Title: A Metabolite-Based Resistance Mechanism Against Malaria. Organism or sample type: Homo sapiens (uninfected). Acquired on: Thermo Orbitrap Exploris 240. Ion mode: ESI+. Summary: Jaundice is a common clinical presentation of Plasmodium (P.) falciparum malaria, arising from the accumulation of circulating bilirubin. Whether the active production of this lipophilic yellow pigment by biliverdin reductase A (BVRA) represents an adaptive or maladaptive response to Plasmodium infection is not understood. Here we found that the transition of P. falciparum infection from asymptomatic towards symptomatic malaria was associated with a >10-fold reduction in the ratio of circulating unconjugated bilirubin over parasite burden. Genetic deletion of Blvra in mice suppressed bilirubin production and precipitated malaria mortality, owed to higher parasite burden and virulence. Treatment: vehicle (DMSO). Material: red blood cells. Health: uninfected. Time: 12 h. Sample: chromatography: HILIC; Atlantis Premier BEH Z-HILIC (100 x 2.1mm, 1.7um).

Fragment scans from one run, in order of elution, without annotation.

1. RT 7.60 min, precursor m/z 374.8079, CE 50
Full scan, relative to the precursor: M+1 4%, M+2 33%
178.3798  7%
139.3624  7%
122.9245  100%
95.4190  7%
94.7733  7%
59.6860  7%

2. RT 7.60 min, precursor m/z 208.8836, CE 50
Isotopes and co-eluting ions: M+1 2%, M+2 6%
196.4788  14%
181.4243  14%
181.0995  16%
124.9220  100%
122.9240  86%

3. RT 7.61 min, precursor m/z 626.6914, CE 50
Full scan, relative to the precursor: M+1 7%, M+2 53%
419.4659  4%
290.8463  9%
206.8855  47%
122.9243  100%

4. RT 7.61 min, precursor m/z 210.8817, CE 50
157.8067  81%
144.7765  92%
129.1624  86%
110.6643  92%
91.7444  100%
70.8428  81%
66.2286  68%
65.9509  89%
65.3582  81%
63.2453  75%
58.1300  83%
53.1136  77%

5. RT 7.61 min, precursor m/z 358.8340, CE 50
272.3427  87%
122.9249  100%
90.6072  80%
66.2609  75%
59.0806  92%
55.4576  74%
53.1650  85%

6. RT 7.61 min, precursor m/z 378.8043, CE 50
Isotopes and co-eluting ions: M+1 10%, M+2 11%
228.8051  88%
228.3708  91%
212.7171  90%
172.2509  92%
150.4952  90%
149.9203  86%
120.4828  100%
77.5201  90%

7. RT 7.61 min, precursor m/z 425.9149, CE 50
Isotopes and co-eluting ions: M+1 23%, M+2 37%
351.8343  83%
266.8958  77%
183.0595  100%
102.0166  77%

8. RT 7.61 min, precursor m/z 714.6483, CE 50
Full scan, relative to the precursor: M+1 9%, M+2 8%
675.3522  31%
529.9701  35%
502.9342  35%
290.2249  27%
273.1765  30%
208.8839  65%
164.1832  28%
124.9224  66%
122.9246  100%

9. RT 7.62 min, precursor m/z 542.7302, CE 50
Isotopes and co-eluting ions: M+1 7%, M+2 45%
206.8858  38%
122.9244  100%

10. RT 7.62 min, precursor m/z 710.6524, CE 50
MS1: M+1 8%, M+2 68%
620.0132  4%
476.9601  3%
417.2345  4%
312.7422  4%
290.8476  17%
256.2367  4%
206.8855  56%
122.9245  100%
103.1012  4%
75.9576  4%

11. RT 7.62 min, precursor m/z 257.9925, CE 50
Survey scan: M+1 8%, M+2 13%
153.6527  97%
111.6725  83%
79.3249  90%
65.2929  73%
65.2457  100%
57.5270  73%
57.1750  83%
52.0678  88%

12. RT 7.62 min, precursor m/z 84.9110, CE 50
84.9111  100%
52.8074  8%
40.0678  9%

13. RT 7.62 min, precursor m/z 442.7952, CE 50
217.1058  54%
191.6002  46%
154.2604  52%
122.9239  100%
121.5687  50%
115.9966  45%
115.4218  58%
82.6538  57%

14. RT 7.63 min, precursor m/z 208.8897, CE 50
124.9226  100%
122.9245  55%
114.2775  8%
108.5353  9%
103.7174  8%
86.6292  8%
79.2744  9%
65.1290  8%
64.1406  8%
56.5058  8%
49.6757  9%
48.5375  8%

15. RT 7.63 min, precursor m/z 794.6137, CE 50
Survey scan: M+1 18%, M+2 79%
714.6531  3%
662.3498  3%
623.3660  3%
516.5927  3%
378.9934  3%
319.1475  3%
290.8469  24%
206.8860  53%
157.0797  3%
122.9245  100%

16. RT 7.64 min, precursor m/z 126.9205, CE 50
121.3404  17%
82.6423  22%
42.6073  17%
40.9612  100%
40.4459  18%

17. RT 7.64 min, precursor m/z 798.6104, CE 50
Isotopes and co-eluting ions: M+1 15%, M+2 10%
428.9991  20%
296.6989  21%
292.8429  27%
279.9692  19%
206.8857  53%
124.9231  56%
122.9252  100%

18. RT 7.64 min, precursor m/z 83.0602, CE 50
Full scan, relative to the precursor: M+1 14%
83.0603  11%
42.0338  100%

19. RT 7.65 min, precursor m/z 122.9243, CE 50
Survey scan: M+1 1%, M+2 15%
122.9243  100%
94.9298  14%
80.0493  17%
62.0627  15%
49.9040  15%

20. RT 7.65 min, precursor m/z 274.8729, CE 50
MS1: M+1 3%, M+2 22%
266.1968  28%
122.9251  100%
88.0149  30%
51.9052  28%

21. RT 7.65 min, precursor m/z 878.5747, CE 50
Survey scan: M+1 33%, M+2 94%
290.8474  37%
206.8858  56%
201.9498  3%
192.9282  3%
122.9245  100%

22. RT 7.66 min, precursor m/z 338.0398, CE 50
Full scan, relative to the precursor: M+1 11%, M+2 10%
217.2632  100%
159.1428  85%
104.4714  88%
74.7041  88%

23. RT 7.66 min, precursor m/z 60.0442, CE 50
60.0443  100%
43.0178  36%
40.0928  1%

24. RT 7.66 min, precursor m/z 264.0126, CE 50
208.4462  100%
207.2270  98%
110.9530  92%
50.6528  83%

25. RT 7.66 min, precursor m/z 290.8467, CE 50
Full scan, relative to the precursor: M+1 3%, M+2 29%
122.9244  100%

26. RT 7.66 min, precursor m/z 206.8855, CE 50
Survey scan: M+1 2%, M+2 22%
122.9244  100%

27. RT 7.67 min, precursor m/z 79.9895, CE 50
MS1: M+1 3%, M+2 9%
66.8126  99%
63.5302  90%
61.6006  89%
57.6538  100%
49.3467  94%
47.3987  93%
44.1567  91%

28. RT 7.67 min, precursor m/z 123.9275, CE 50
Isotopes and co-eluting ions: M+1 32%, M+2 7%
113.7489  70%
109.8141  83%
91.9895  84%
75.5453  100%
67.4842  76%
67.4272  67%
61.1550  69%
57.3379  74%

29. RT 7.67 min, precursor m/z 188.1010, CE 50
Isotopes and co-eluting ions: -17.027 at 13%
142.0958  99%
129.0639  100%
101.0695  46%
97.8745  49%

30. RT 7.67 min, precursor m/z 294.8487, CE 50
126.9209  14%
124.9225  100%
122.9250  23%
121.0167  10%

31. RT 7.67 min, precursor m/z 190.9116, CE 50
110.5988  76%
106.7581  100%
52.6712  78%
43.9375  63%

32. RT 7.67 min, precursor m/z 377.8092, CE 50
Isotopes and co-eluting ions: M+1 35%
273.5877  84%
148.5981  97%
84.7742  88%
81.2642  87%
77.5988  100%
58.5185  92%
55.4940  92%

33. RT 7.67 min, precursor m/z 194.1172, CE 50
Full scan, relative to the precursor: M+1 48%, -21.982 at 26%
194.1168  50%
175.9458  35%
165.2818  29%
135.0444  100%
92.3847  33%

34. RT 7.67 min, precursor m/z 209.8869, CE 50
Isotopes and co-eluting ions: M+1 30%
134.9722  73%
113.5189  72%
82.3172  83%
74.2346  100%
53.4831  67%
51.4571  72%
50.4177  76%

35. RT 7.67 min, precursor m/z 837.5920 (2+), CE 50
1557.4789  88%
290.8481  100%
225.0347  75%
206.8846  96%

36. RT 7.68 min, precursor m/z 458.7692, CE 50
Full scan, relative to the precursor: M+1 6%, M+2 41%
206.8857  23%
122.9244  100%

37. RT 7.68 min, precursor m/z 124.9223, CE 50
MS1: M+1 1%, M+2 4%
124.9230  3%
40.9612  100%

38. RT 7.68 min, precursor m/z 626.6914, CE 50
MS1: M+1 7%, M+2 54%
383.2337  2%
290.8474  8%
206.8859  52%
122.9244  100%

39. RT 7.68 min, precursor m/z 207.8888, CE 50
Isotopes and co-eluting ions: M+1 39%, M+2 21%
191.1425  76%
122.9255  100%
121.1595  77%
90.0557  71%
65.9986  87%

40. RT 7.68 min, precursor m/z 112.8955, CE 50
112.8961  91%
103.9051  33%
96.0809  100%
94.8598  34%
70.0652  77%
